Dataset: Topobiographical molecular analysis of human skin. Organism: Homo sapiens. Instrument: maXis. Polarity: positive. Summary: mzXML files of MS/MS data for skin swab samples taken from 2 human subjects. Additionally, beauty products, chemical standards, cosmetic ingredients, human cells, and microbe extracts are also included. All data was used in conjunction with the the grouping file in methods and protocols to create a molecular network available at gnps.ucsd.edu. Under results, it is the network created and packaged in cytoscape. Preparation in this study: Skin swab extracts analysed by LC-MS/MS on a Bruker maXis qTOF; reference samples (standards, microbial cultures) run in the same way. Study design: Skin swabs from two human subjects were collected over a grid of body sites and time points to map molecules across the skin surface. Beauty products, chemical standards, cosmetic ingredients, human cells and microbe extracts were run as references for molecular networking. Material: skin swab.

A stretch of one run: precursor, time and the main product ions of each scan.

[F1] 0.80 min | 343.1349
[105.0314, 57];[105.0642, 8];[106.0371, 7];[129.0535, 7];[135.0042, 8];[157.0782, 7];[163.0735, 100];[164.0800, 12];[197.0103, 6];[210.0186, 6];[211.0196, 7];[211.0947, 6];[252.1729, 7];[262.9571, 6];[287.0323, 7];[325.0684, 7];[325.1365, 6];[341.0869, 6]

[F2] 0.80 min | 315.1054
[105.0328, 33];[130.0945, 5];[149.0577, 100];[150.0606, 8];[177.0899, 15];[181.1492, 6];[209.1149, 8];[239.0932, 6];[247.0842, 5];[264.0512, 5];[280.0157, 5];[283.1450, 8];[290.9359, 5];[296.1578, 5];[313.1570, 14]

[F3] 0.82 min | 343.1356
[105.0312, 42];[106.0385, 8];[135.0434, 4];[163.0733, 100];[164.0757, 15];[168.9872, 4];[185.1204, 5];[208.9941, 5];[232.9903, 5];[233.1542, 5];[246.0290, 5];[298.8704, 4];[335.8782, 4]

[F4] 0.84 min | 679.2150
[157.0882, 6];[159.0228, 5];[167.0595, 6];[202.9679, 5];[219.0101, 5];[310.1209, 5];[337.1020, 68];[337.1548, 7];[338.1065, 15];[339.1159, 5];[365.1349, 100];[366.1353, 34];[367.1442, 6];[399.0273, 6];[437.0911, 5];[549.1280, 5]

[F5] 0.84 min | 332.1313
[105.0326, 16];[106.0372, 6];[109.0632, 3];[148.8975, 3];[148.9956, 3];[149.0580, 100];[150.0625, 17];[151.0609, 6];[170.0433, 3];[199.0639, 3];[202.0230, 3];[325.0003, 4]

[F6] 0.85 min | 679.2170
[175.1496, 4];[251.1132, 4];[259.8167, 5];[337.1017, 50];[337.1840, 5];[338.1058, 12];[338.1777, 3];[339.1196, 3];[365.0295, 4];[365.1326, 100];[366.1362, 35];[367.1362, 8];[404.2628, 4];[484.1230, 4];[516.0234, 4];[533.1492, 3]

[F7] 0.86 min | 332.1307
[92.0561, 4];[105.0314, 35];[128.0661, 4];[131.9492, 4];[137.0518, 3];[149.0576, 100];[150.0593, 14];[225.1251, 4];[258.9426, 4];[279.9292, 4];[295.0947, 4];[312.1268, 4]

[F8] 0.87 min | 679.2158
[163.0701, 6];[171.0039, 7];[181.0449, 6];[259.0737, 5];[269.0499, 5];[315.1231, 5];[337.1026, 78];[338.1006, 21];[339.0960, 5];[350.0344, 7];[350.9165, 5];[365.1333, 100];[366.1356, 26];[367.1402, 5];[473.3999, 5];[520.4952, 5];[588.9219, 5]

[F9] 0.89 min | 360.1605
[105.0313, 36];[106.0336, 3];[163.0736, 100];[164.0740, 16];[177.0862, 3];[331.1256, 3];[340.1197, 4];[343.1536, 3];[358.1564, 3]

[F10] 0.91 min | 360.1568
[105.0312, 34];[106.0354, 3];[127.0489, 3];[163.0738, 100];[164.0763, 13];[165.0790, 3];[187.1058, 3];[215.1260, 3];[228.8693, 4];[243.1559, 3];[246.0477, 3];[276.0145, 4];[284.0323, 3];[319.9768, 3];[328.1728, 4]

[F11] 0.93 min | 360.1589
[105.0312, 36];[106.0347, 4];[124.0483, 4];[162.8311, 4];[162.9834, 4];[163.0728, 100];[164.0779, 15];[165.0849, 4];[171.0637, 4];[191.0534, 4];[201.0943, 6];[221.1277, 4];[228.0910, 4];[239.0931, 4];[256.9946, 4];[269.0890, 5];[280.0755, 4];[287.2378, 5];[303.1141, 4];[331.2087, 4];[344.1229, 4]

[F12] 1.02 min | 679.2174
[105.0377, 4];[203.0527, 4];[215.0647, 4];[238.9701, 4];[261.1096, 5];[291.9608, 4];[322.9102, 5];[337.1029, 52];[337.3955, 4];[338.1058, 16];[339.1160, 4];[365.1334, 100];[365.1862, 7];[366.1390, 21];[367.1431, 5];[391.9851, 4];[441.9174, 4];[502.1353, 4];[506.0500, 4];[568.6041, 5]

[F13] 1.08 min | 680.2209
[105.0315, 7];[145.0578, 5];[273.0266, 6];[319.9731, 7];[323.0622, 7];[336.9428, 7];[337.1022, 60];[338.1006, 12];[339.0984, 7];[341.0830, 6];[360.9761, 5];[365.1330, 100];[366.1367, 32];[367.1428, 12];[373.0728, 5];[385.8919, 5];[391.1195, 6];[405.0344, 5];[423.0521, 6];[441.0568, 8];[441.9424, 6];[442.9335, 6];[455.1256, 5];[495.0854, 5];[499.1591, 6];[543.9683, 5];[579.9289, 5];[637.3419, 3];[651.5521, 6]

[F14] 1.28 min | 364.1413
[106.0353, 35];[123.0427, 23];[123.0824, 31];[143.0582, 29];[157.0806, 23];[163.0759, 29];[164.0734, 70];[167.0670, 100];[168.0711, 48];[191.0588, 29];[232.9356, 28];[243.1005, 28];[278.1125, 25];[299.0318, 23];[341.1712, 27];[349.1421, 34]

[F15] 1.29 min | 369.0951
[184.0507, 19];[185.0392, 39];[191.1413, 21];[206.0527, 17];[207.0661, 33];[208.0596, 13];[233.0767, 19];[235.0462, 23];[282.0620, 17];[293.0490, 18];[329.0052, 19];[347.1819, 19];[350.0566, 18];[350.1161, 18];[362.0725, 23];[366.1396, 55];[367.1407, 100];[367.2511, 18]

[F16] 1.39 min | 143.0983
[91.0270, 15];[91.0536, 6];[91.1143, 6];[95.0811, 8];[97.1002, 5];[97.9671, 9];[105.0727, 7];[107.0841, 60];[108.0853, 6];[109.0611, 6];[112.0819, 6];[118.0428, 14];[123.0075, 5];[123.0825, 7];[124.0460, 7];[125.0945, 100];[126.0978, 22];[127.0467, 6];[127.0713, 7];[128.0503, 7];[130.0524, 7];[141.1101, 6]

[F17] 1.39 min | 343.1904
[105.0312, 16];[143.1057, 2];[161.1130, 2];[162.1038, 3];[163.0726, 36];[164.0739, 6];[182.0910, 2];[183.0966, 100];[184.1008, 11];[215.0356, 2];[248.0789, 3];[249.0820, 2];[279.1811, 2]

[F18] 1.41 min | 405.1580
[96.9905, 7];[97.1002, 7];[108.9947, 8];[125.0912, 7];[132.9721, 8];[137.0242, 8];[141.0201, 9];[147.0281, 7];[155.0385, 11];[159.1106, 7];[163.0759, 11];[181.0497, 20];[187.0378, 8];[187.0637, 6];[197.0103, 8];[199.0625, 34];[201.9523, 8];[215.0531, 8];[217.0704, 32];[227.0501, 8];[233.0935, 8];[235.0890, 7];[244.0559, 7];[244.9682, 9];[245.0676, 100];[246.0728, 7];[247.0652, 8];[263.0769, 36];[266.0515, 9];[286.0934, 11];[288.0775, 8];[326.0964, 5];[341.1616, 11];[359.1697, 20];[402.2905, 12];[403.2122, 7]

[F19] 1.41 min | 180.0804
[97.9657, 13];[100.0313, 14];[105.0724, 15];[109.9954, 13];[111.0090, 14];[125.0601, 13];[125.0943, 11];[127.0960, 13];[137.9959, 15];[139.9624, 26];[141.9547, 15];[143.1049, 65];[150.0082, 15];[153.0650, 19];[162.1165, 13];[163.1283, 12];[165.0861, 22];[171.0827, 100];[173.0472, 12]

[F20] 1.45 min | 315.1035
[105.0321, 39];[106.0320, 5];[115.1057, 5];[123.0406, 7];[127.0490, 5];[149.0576, 100];[150.0574, 8];[151.0645, 5];[155.9863, 6];[157.0817, 6];[163.0723, 6];[177.0885, 17];[190.0791, 5];[197.0246, 4];[199.0624, 5];[217.0989, 5];[253.1337, 5];[257.2402, 4];[274.0428, 6];[289.0671, 5];[290.0143, 4];[292.0460, 5];[305.1067, 7];[313.1580, 11]

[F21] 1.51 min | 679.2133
[138.0520, 5];[241.0246, 4];[336.8409, 4];[337.1000, 45];[337.1438, 5];[338.1073, 17];[365.1335, 100];[366.1360, 20];[368.1471, 5];[485.3531, 4];[533.0344, 4];[541.0328, 6];[545.6161, 4];[617.9053, 5];[651.5525, 4];[661.2509, 5]

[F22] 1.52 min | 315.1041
[105.0311, 44];[106.0343, 10];[145.1034, 5];[149.0574, 100];[149.0867, 6];[150.0616, 15];[151.0585, 5];[163.0671, 5];[177.0015, 5];[177.0857, 12];[178.0930, 6];[185.0933, 5];[203.1364, 4];[208.0667, 5];[210.8780, 6];[255.0128, 6];[262.1291, 6];[267.1259, 5];[273.0070, 5];[276.2027, 7];[296.1954, 6];[312.3305, 5];[313.1578, 18]

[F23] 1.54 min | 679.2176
[233.0266, 6];[298.9871, 6];[337.0610, 6];[337.1009, 67];[338.1061, 21];[339.1076, 7];[365.1332, 100];[366.1334, 23];[366.4094, 6];[366.9824, 4];[367.1396, 3];[381.0604, 5];[386.9785, 6];[437.0824, 5];[453.0074, 6];[461.4716, 6];[516.1225, 6];[522.0746, 5];[598.4988, 6];[617.0404, 5]

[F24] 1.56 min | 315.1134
[105.0319, 25];[106.0375, 7];[107.0370, 7];[123.1133, 12];[137.0911, 5];[141.0841, 5];[143.1033, 5];[149.0580, 100];[149.0964, 5];[150.0620, 24];[151.0634, 4];[161.9671, 6];[163.0709, 5];[177.0878, 11];[178.1008, 5];[215.0413, 5];[230.9553, 5];[233.0478, 5];[306.1561, 5];[313.1565, 10];[315.1158, 5]

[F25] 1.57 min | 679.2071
[165.0202, 4];[200.0439, 5];[330.2071, 4];[337.0998, 59];[338.1045, 19];[345.0490, 5];[364.3003, 5];[365.1333, 100];[366.1370, 19];[367.1323, 8];[502.0773, 5];[513.0286, 5];[533.6172, 5];[539.0596, 5];[541.3146, 5];[546.1871, 7];[575.4561, 5];[584.1354, 6];[638.0374, 4];[638.3438, 4]

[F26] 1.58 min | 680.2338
[209.0486, 5];[231.0822, 7];[243.1062, 6];[253.0101, 5];[329.8495, 5];[335.1715, 7];[336.9793, 5];[337.1013, 60];[338.1026, 19];[339.1162, 8];[365.1327, 100];[365.2172, 5];[366.1330, 20];[367.1340, 4];[551.9172, 7];[569.2490, 6];[671.1854, 5]

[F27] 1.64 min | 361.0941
[105.0311, 34];[106.0365, 9];[110.0360, 7];[123.0427, 5];[125.0175, 5];[125.0572, 6];[127.0376, 9];[140.0465, 11];[141.0463, 6];[153.0526, 5];[155.0664, 13];[156.0711, 5];[163.0735, 100];[164.0752, 18];[173.0638, 6];[181.0454, 21];[181.0753, 7];[197.0742, 5];[199.0577, 35];[200.0643, 11];[217.0782, 5];[218.0459, 6];[231.0912, 5];[232.0720, 6];[243.0627, 6];[261.0645, 6];[283.0277, 5];[295.9215, 5];[319.1413, 5];[325.0935, 5];[326.0366, 6];[359.1991, 7]

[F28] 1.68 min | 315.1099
[105.0310, 62];[110.9921, 7];[114.9990, 9];[149.0579, 100];[150.0603, 6];[171.0246, 6];[177.0907, 17];[178.0902, 7];[199.0581, 7];[205.1004, 9];[213.0517, 7];[235.0857, 9];[266.0253, 6];[271.0459, 6];[292.0558, 7];[298.0458, 7];[313.0179, 8];[313.1621, 13]

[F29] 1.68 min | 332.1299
[105.0301, 46];[109.0963, 6];[134.0517, 8];[148.8367, 7];[149.0574, 100];[150.0629, 18];[196.0541, 9];[215.1404, 7];[253.0701, 8];[289.0735, 8];[295.2003, 7];[313.2023, 6];[325.1649, 7]

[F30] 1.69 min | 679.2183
[105.0335, 6];[314.9816, 4];[337.1024, 59];[337.1896, 3];[338.1040, 21];[339.1125, 6];[365.1340, 100];[366.1361, 51];[367.1448, 4];[445.0531, 4];[467.9861, 5];[515.0298, 5]

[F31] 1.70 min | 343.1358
[84.1092, 5];[105.0311, 41];[106.0357, 8];[132.9674, 5];[143.0065, 5];[149.0526, 5];[163.0731, 100];[164.0774, 20];[181.0461, 9];[182.0171, 5];[209.0629, 7];[219.0099, 5];[239.1083, 5];[243.0410, 6];[247.1621, 5];[262.2062, 5];[280.0620, 5];[323.2328, 6];[331.2193, 6];[341.1784, 5]

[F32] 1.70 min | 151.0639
[97.9877, 5];[105.0322, 43];[106.0343, 11];[107.0893, 5];[109.0444, 8];[109.0611, 5];[111.9662, 6];[113.9630, 7];[113.9843, 6];[115.9390, 6];[117.0355, 7];[119.9986, 6];[126.0469, 5];[128.9495, 7];[131.9263, 5];[132.0068, 10];[134.9420, 6];[148.9677, 5];[149.0204, 6];[149.0585, 100]

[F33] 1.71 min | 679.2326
[123.0427, 4];[224.9311, 3];[245.8917, 5];[262.1033, 4];[290.1428, 5];[309.0572, 4];[331.2484, 3];[337.1019, 45];[338.1053, 11];[339.1088, 6];[353.1192, 3];[353.9059, 4];[365.1342, 100];[366.1364, 26];[367.1372, 3];[371.9523, 4];[442.0887, 3];[443.0674, 4];[497.1313, 4];[524.3394, 4];[536.0173, 4];[596.0451, 4]

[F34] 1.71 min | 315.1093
[99.0395, 4];[105.0322, 30];[106.0352, 4];[135.0249, 4];[139.9788, 4];[149.0582, 100];[150.0600, 21];[151.0647, 4];[158.0914, 4];[177.0861, 12];[181.0822, 5];[191.0286, 4];[191.1742, 4];[195.8482, 4];[198.9712, 4];[221.0064, 4];[237.0500, 6];[238.1318, 4];[258.9008, 4];[267.0511, 4];[269.1834, 4];[295.1833, 4];[313.1570, 6]

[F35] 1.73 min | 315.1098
[102.0536, 4];[105.0321, 16];[149.0580, 100];[149.0842, 4];[149.1497, 4];[150.0605, 23];[177.0885, 12];[200.0045, 4];[216.9464, 5];[217.0430, 5];[217.9197, 5];[262.0066, 4];[281.0977, 4];[292.0660, 6];[313.1572, 11];[315.1051, 5]

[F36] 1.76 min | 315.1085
[94.0043, 4];[105.0312, 42];[106.0322, 4];[135.1196, 5];[149.0584, 100];[150.0629, 8];[151.0402, 6];[153.0567, 5];[153.0846, 5];[163.0721, 6];[165.0176, 4];[177.0893, 11];[188.0206, 5];[194.9866, 4];[216.0746, 5];[217.1837, 4];[227.0411, 6];[274.0492, 5];[285.0247, 5];[295.0709, 4];[297.2467, 4];[313.0264, 5];[313.1580, 14]

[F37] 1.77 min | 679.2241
[151.0448, 6];[179.0014, 6];[229.9533, 6];[243.0938, 6];[275.0440, 6];[291.0816, 8];[337.1025, 73];[338.1036, 10];[339.1097, 17];[353.0828, 5];[361.1234, 7];[365.1332, 100];[366.1373, 34];[367.1362, 5];[371.0670, 6];[401.0908, 6];[425.9728, 6];[472.5521, 6];[473.4082, 7];[495.8997, 7];[504.5975, 6];[507.9795, 6];[554.5546, 6];[631.8653, 6];[641.2606, 6]

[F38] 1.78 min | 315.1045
[105.0309, 41];[106.0349, 5];[148.8997, 7];[149.0594, 100];[149.9862, 6];[150.0625, 16];[151.0400, 6];[155.1083, 6];[159.9718, 8];[162.0176, 7];[168.0321, 8];[177.0915, 15];[191.0587, 6];[223.0534, 7];[253.0290, 7];[295.0876, 7];[296.0754, 6];[300.1811, 7];[313.1591, 18];[313.2235, 6]

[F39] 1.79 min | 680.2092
[114.0989, 5];[190.0213, 4];[201.0574, 4];[211.0598, 3];[215.0208, 4];[220.0822, 3];[240.9595, 4];[287.9253, 4];[303.8643, 3];[318.9034, 3];[337.1016, 77];[338.1062, 14];[339.1070, 4];[365.1325, 100];[366.1362, 20];[367.1372, 4];[385.0876, 4];[505.5714, 4];[543.9635, 3];[623.1246, 4];[663.0562, 4]

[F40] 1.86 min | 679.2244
[201.0293, 5];[277.0293, 4];[295.0536, 4];[309.1726, 5];[337.1046, 55];[338.1027, 14];[344.1485, 5];[365.1351, 100];[366.1366, 30];[367.1360, 7];[387.0567, 5];[389.1364, 4];[433.0392, 4];[449.0792, 4];[474.1050, 5];[480.8561, 4];[521.1256, 4];[569.9940, 5];[606.1252, 4];[648.0450, 4]
